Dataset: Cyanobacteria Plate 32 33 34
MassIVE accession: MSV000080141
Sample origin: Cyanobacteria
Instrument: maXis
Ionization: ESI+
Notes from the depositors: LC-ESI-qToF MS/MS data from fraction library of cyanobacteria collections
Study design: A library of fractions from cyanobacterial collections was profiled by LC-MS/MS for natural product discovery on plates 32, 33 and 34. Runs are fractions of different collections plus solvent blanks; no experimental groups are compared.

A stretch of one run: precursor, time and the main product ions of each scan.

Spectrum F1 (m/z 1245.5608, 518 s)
Ion m/z | Abund
623.286 | 100
624.288 | 38
625.292 | 11

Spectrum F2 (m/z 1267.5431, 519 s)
Ion m/z | Abund
537.230 | 17
555.237 | 7
581.213 | 8
623.287 | 9
629.264 | 6
637.272 | 6
645.265 | 100
646.273 | 40
647.271 | 13
1267.540 | 9

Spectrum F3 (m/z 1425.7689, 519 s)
Ion m/z | Abund
605.275 | 5
623.284 | 100
624.289 | 33
625.292 | 15
626.293 | 5
826.477 | 4

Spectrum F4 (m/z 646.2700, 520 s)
Ion m/z | Abund
515.238 | 11
537.224 | 45
538.231 | 31
555.237 | 14
572.233 | 15
581.216 | 21
582.214 | 18
601.269 | 11
644.014 | 9
646.267 | 100

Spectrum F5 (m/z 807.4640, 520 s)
Ion m/z | Abund
215.181 | 8
313.272 | 37
314.274 | 9
339.192 | 13
359.254 | 10
469.269 | 10
491.260 | 39
493.283 | 10
505.247 | 10
807.461 | 100

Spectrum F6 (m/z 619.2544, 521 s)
Ion m/z | Abund
500.221 | 24
503.245 | 25
531.233 | 34
545.214 | 39
549.249 | 27
550.253 | 44
551.264 | 34
559.234 | 40
605.272 | 25
619.255 | 100

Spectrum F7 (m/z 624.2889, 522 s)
Ion m/z | Abund
485.232 | 11
531.235 | 21
532.239 | 13
540.004 | 12
550.254 | 11
551.265 | 12
559.231 | 18
605.274 | 13
622.029 | 100
624.287 | 60

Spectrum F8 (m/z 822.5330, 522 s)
Ion m/z | Abund
131.085 | 23
307.227 | 93
308.227 | 22
309.241 | 100
313.278 | 26
491.262 | 27
609.447 | 34
619.308 | 36
685.349 | 28
781.447 | 24

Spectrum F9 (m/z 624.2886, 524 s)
Ion m/z | Abund
477.991 | 8
515.243 | 10
531.235 | 13
532.237 | 8
540.008 | 9
549.251 | 11
550.258 | 11
551.259 | 10
622.030 | 100
624.289 | 49

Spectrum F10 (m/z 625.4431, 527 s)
Ion m/z | Abund
309.241 | 12
531.237 | 16
549.247 | 10
550.256 | 9
559.231 | 14
577.248 | 8
605.272 | 11
622.029 | 59
623.033 | 23
623.288 | 100

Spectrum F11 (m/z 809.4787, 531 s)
Ion m/z | Abund
310.243 | 11
313.273 | 23
339.189 | 11
341.208 | 12
491.256 | 13
493.276 | 15
494.277 | 12
609.450 | 12
807.460 | 20
809.479 | 100

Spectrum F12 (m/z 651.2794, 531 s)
Ion m/z | Abund
309.241 | 14
491.243 | 28
492.243 | 20
501.228 | 14
502.230 | 14
536.237 | 8
550.256 | 70
551.262 | 25
563.221 | 17
651.278 | 100
